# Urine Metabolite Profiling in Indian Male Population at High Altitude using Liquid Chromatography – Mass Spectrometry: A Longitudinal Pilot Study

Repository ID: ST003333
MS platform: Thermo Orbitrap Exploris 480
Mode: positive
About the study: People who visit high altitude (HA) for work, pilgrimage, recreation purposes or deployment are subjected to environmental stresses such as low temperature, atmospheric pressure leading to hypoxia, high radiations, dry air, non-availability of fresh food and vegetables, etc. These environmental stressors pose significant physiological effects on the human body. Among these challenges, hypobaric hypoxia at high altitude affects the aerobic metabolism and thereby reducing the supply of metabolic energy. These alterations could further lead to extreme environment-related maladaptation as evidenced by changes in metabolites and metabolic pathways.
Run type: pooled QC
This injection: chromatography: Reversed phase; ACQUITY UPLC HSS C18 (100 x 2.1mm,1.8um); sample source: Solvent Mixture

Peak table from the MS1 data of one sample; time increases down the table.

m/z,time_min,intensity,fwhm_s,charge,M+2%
229.1550,5.36,1.3e7,5,1,5
320.1610,5.36,6.1e6,5,-,-
401.2038,5.36,6.1e6,6,1,-
189.0913,5.36,4.9e6,6,1,-
330.2280,5.36,4.8e6,5,-,-
132.1021,5.36,4.4e6,5,-,-
285.0851,5.36,4.1e6,4,-,-
328.1760,5.36,3.7e6,5,-,-
418.1716,5.36,2.3e6,6,-,-
358.1978,5.36,2.3e6,4,-,-
158.0602,5.36,2.2e6,4,-,-
387.2021,5.36,2.2e6,4,-,-
182.0814,5.38,6.6e6,6,-,-
360.1296,5.38,6.4e6,5,-,-
326.1174,5.38,6.4e6,4,-,-
107.0492,5.38,3.5e6,7,-,-
459.2246,5.38,3.0e6,4,-,-
303.1443,5.38,2.5e6,6,-,-
270.0800,5.38,2.5e6,5,-,-
339.1080,5.38,2.4e6,6,-,-
246.1703,5.40,1.6e7,5,-,-
228.1598,5.40,5.2e6,4,-,-
229.0645,5.40,5.0e6,6,-,-
264.1268,5.40,4.4e6,5,-,-
153.0661,5.40,4.1e6,91,-,-
341.0663,5.40,2.7e6,4,-,-
164.0378,5.40,2.7e6,7,-,-
210.1492,5.40,2.6e6,3,-,-
301.1762,5.40,2.2e6,4,-,-
507.2436,5.41,1.4e7,4,1,-
147.0766,5.41,1.2e7,6,-,-
255.1343,5.41,7.6e6,5,-,-
244.1317,5.41,6.1e6,6,-,-
356.1939,5.41,4.9e6,6,-,-
281.0902,5.41,4.1e6,6,-,-
485.2615,5.41,2.8e6,5,-,-
101.0710,5.41,2.7e6,5,-,-
403.1718,5.41,2.1e6,7,-,-
129.0661,5.43,1.9e7,3,-,-
342.0695,5.43,6.0e6,4,-,-
